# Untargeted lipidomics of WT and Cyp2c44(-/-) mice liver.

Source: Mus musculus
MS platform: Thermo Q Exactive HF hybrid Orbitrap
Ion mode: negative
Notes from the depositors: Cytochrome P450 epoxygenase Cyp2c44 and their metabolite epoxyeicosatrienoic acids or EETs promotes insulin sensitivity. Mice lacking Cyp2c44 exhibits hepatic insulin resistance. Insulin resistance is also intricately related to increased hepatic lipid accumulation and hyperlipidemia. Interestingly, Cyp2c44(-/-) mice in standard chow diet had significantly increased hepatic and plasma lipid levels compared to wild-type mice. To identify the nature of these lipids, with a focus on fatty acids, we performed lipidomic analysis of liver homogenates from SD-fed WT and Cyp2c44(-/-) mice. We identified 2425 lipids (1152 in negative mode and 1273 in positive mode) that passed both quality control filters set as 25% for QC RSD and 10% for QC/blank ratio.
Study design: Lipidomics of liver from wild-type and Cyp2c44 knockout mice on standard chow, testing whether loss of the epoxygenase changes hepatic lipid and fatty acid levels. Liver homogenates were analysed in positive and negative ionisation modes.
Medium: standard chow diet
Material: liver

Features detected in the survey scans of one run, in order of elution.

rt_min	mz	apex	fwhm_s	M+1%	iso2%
4.09	1017.595	5.3e5	6	38	-
4.09	624.203	5.0e5	6	24	-
4.09	397.227	4.8e5	6	-	-
4.09	249.150	4.4e5	7	-	-
4.09	267.197	3.9e5	8	19	-
4.09	371.281	2.6e5	12	-	-
4.09	315.197	2.4e5	7	-	-
4.09	455.338	2.1e5	18	28	-
4.09	469.317	1.9e5	21	-	-
4.09	328.237	1.3e5	29	-	-
4.09	280.237	1.2e5	190	-	-
4.09	315.110	1.0e5	82	-	-
4.12	214.135	1.9e5	7	-	-
4.13	397.296	5.6e5	17	26	-
4.13	539.359	1.4e5	74	-	-
4.13	1081.646	1.3e5	4	-	-
4.13	391.162	1.1e5	56	-	-
4.13	447.224	1.0e5	80	-	-
4.15	1131.664	1.2e6	7	60	22
4.15	1091.611	8.7e5	6	66	28
4.15	552.310	6.3e5	7	36	-
4.15	656.318	6.3e5	7	29	-
4.15	528.309	3.8e5	7	-	-
4.15	584.801	3.2e5	6	-	-
4.15	578.302	3.1e5	6	-	-
4.15	591.892	3.1e5	6	-	-
4.15	457.318	2.6e5	23	28	-
4.15	588.597	2.5e5	7	-	-
4.15	361.239	2.1e5	9	-	-
4.15	886.561	2.0e5	6	51	-
4.15	513.343	1.9e5	33	50	-
4.15	465.322	1.6e5	16	40	-
4.15	479.338	1.5e5	18	-	-
4.15	553.375	1.5e5	80	-	-
4.15	499.329	1.3e5	44	-	-
4.15	343.248	1.1e5	6	-	-
4.17	1155.664	1.1e6	6	69	25
4.17	680.318	3.5e5	6	33	-
4.17	1179.663	3.2e5	5	82	-
4.17	436.253	3.2e5	7	28	-
4.17	602.302	2.3e5	6	-	-
4.17	455.302	1.5e5	31	-	-
4.17	557.370	1.5e5	27	-	-
4.17	580.300	1.2e5	4	-	-
4.19	311.223	1.2e6	7	20	-
4.19	507.273	8.1e5	7	27	-
4.19	325.185	5.6e5	13	19	-
4.19	485.349	1.7e5	43	-	-
4.21	327.255	6.2e5	9	21	-
4.21	1107.664	4.8e5	4	-	-
4.21	391.286	2.4e5	9	-	-
4.21	441.253	2.4e5	7	-	-
4.21	555.354	1.3e5	55	-	-
4.21	543.391	1.1e5	34	-	-
4.21	595.385	1.1e5	23	-	-
4.23	365.270	1.0e6	13	27	-
4.23	497.349	2.6e5	32	-	-
4.23	556.326	1.6e5	6	-	-
4.23	648.293	1.1e5	6	-	-
4.25	632.318	7.4e5	7	34	-
4.25	504.310	6.8e5	7	33	-
4.25	838.561	5.1e5	8	-	-
4.25	554.302	4.7e5	7	31	36
4.25	862.561	3.5e5	7	54	-
4.25	439.307	3.1e5	16	-	-
4.25	969.595	3.0e5	4	50	-
4.25	816.576	2.4e5	6	70	-
4.25	385.260	1.9e5	13	-	-
4.25	663.464	1.6e5	4	-	-
4.25	200.120	1.5e5	68	-	-
4.25	627.411	1.3e5	37	-	-
4.25	495.333	1.3e5	23	-	-
4.25	329.125	1.1e5	98	-	-
4.25	526.312	1.0e5	6	-	-
4.27	293.180	1.3e6	7	15	-
4.27	250.145	7.8e5	6	14	-
4.27	427.307	2.6e5	33	38	-
4.27	1562.942	2.3e5	3	-	-
4.27	564.068	2.0e5	7	160	-
4.27	485.279	1.7e5	6	-	-
4.27	844.514	1.7e5	7	-	-
4.27	975.549	1.6e5	4	-	-
4.27	457.222	1.3e5	6	-	-
4.27	509.349	1.3e5	56	-	-
4.27	363.255	1.1e5	6	-	-
4.27	325.218	1.1e5	6	-	-
4.27	247.082	1.1e5	80	-	-
4.29	524.503	3.1e5	6	-	-
4.29	425.292	2.3e5	38	-	-
4.29	385.297	2.2e5	16	-	-
4.29	523.365	1.4e5	69	-	-
4.29	624.203	1.3e5	4	-	-
4.29	1545.899	1.3e5	4	-	-
4.29	868.514	1.2e5	4	-	-
4.29	413.291	1.2e5	20	-	-
4.29	431.193	1.2e5	80	-	-
4.29	379.205	1.2e5	7	-	-
4.29	583.386	1.1e5	32	-	-
4.29	259.082	1.0e5	74	-	-
4.30	1049.565	1.4e6	6	48	18
